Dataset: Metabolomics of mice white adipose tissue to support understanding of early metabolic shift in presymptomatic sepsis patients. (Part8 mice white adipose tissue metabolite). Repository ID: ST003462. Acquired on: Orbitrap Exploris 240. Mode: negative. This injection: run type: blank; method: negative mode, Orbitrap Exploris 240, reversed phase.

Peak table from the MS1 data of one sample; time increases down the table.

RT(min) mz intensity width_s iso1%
12.81 493.819 2.7e4 13 -
12.81 306.908 2.5e4 9 -
12.82 89.941 3.3e4 24 -
12.82 100.905 3.0e4 5 -
12.82 483.792 3.0e4 11 -
12.82 159.009 2.9e4 9 -
12.82 246.908 2.6e4 11 -
12.82 494.816 2.4e4 16 -
12.83 117.000 4.4e4 7 -
12.83 228.897 3.7e4 15 -
12.83 530.792 2.5e4 6 -
12.84 515.823 5.2e4 47 -
12.84 261.889 3.5e4 22 -
12.84 168.836 3.2e4 8 -
12.84 579.813 3.0e4 7 -
12.84 131.944 3.0e4 15 -
12.86 744.784 3.8e4 18 -
12.86 687.756 2.7e4 5 -
12.87 186.114 2.6e4 4 -
12.88 678.797 3.5e4 11 -
12.88 348.839 3.3e4 34 -
12.88 594.838 3.0e4 7 -
12.88 218.868 3.0e4 5 -
12.88 414.851 2.5e4 8 -
12.89 285.853 3.3e4 27 -
12.89 350.858 2.8e4 11 -
12.90 462.878 7.7e4 18 -
12.90 667.705 3.2e4 5 -
12.91 372.901 4.2e4 51 -
12.91 464.803 3.8e4 27 -
12.91 320.834 3.4e4 37 -
12.91 208.977 2.9e4 6 -
12.91 186.853 2.6e4 5 -
12.92 308.864 3.9e4 42 -
12.92 544.818 3.6e4 16 -
12.92 262.888 3.1e4 9 -
12.92 129.933 2.9e4 7 -
12.93 218.952 4.7e4 26 -
12.93 417.849 3.8e4 6 -
12.93 477.778 3.6e4 9 -
12.93 778.711 3.5e4 15 -
12.93 114.949 2.8e4 10 -
12.93 236.920 2.7e4 17 -
12.94 186.934 5.4e4 5 -
12.94 244.884 4.4e4 4 -
12.94 182.902 3.8e4 9 -
12.94 507.876 3.7e4 45 -
12.94 171.947 3.6e4 15 -
12.94 517.779 3.3e4 30 -
12.94 174.952 3.3e4 64 -
12.94 526.810 2.5e4 5 -
12.95 204.974 3.3e4 15 -
12.95 557.871 3.2e4 10 -
12.95 418.846 3.0e4 14 -
12.95 251.915 3.0e4 9 -
12.95 766.695 2.9e4 6 -
12.97 209.919 4.1e4 9 -
12.97 535.807 4.1e4 18 -
12.97 437.814 3.8e4 13 -
12.97 624.707 3.7e4 53 -
12.97 616.787 3.3e4 6 -
12.97 209.928 2.8e4 14 -
12.97 475.836 2.5e4 5 -
12.98 199.887 4.5e4 52 -
12.98 324.908 2.8e4 7 -
12.98 299.825 2.3e4 9 -
12.99 343.893 4.0e4 5 -
12.99 493.819 3.0e4 6 -
12.99 134.988 2.8e4 13 -
13.00 219.951 9.0e4 8 -
13.00 102.934 8.2e4 14 -
13.00 669.749 4.0e4 9 -
13.00 187.097 3.0e4 5 -
13.00 446.833 2.9e4 7 -
13.00 246.908 2.8e4 3 -
13.00 402.851 2.6e4 8 -
13.00 591.762 2.4e4 10 -
13.01 454.135 1.1e5 8 -
13.01 318.798 4.0e4 42 -
13.01 404.955 3.7e4 8 -
13.01 487.170 3.6e4 6 -
13.01 477.141 3.5e4 5 -
13.01 220.945 2.9e4 9 -
13.01 167.924 2.7e4 3 -
13.01 141.936 2.4e4 5 -
13.02 456.132 7.7e4 7 -
13.02 503.156 3.8e4 4 -
13.02 305.870 3.3e4 35 -
13.02 522.776 3.1e4 5 -
13.02 616.767 2.7e4 7 -
13.02 193.839 2.5e4 9 -
13.03 191.932 5.4e4 18 -
13.03 766.053 4.6e4 5 -
13.03 466.161 4.2e4 3 -
13.03 178.904 3.7e4 5 -
13.03 214.880 3.1e4 3 -
13.04 257.920 4.3e4 26 -
13.04 165.894 2.7e4 12 -
13.05 201.867 2.7e4 6 -
13.06 212.921 4.9e4 10 -
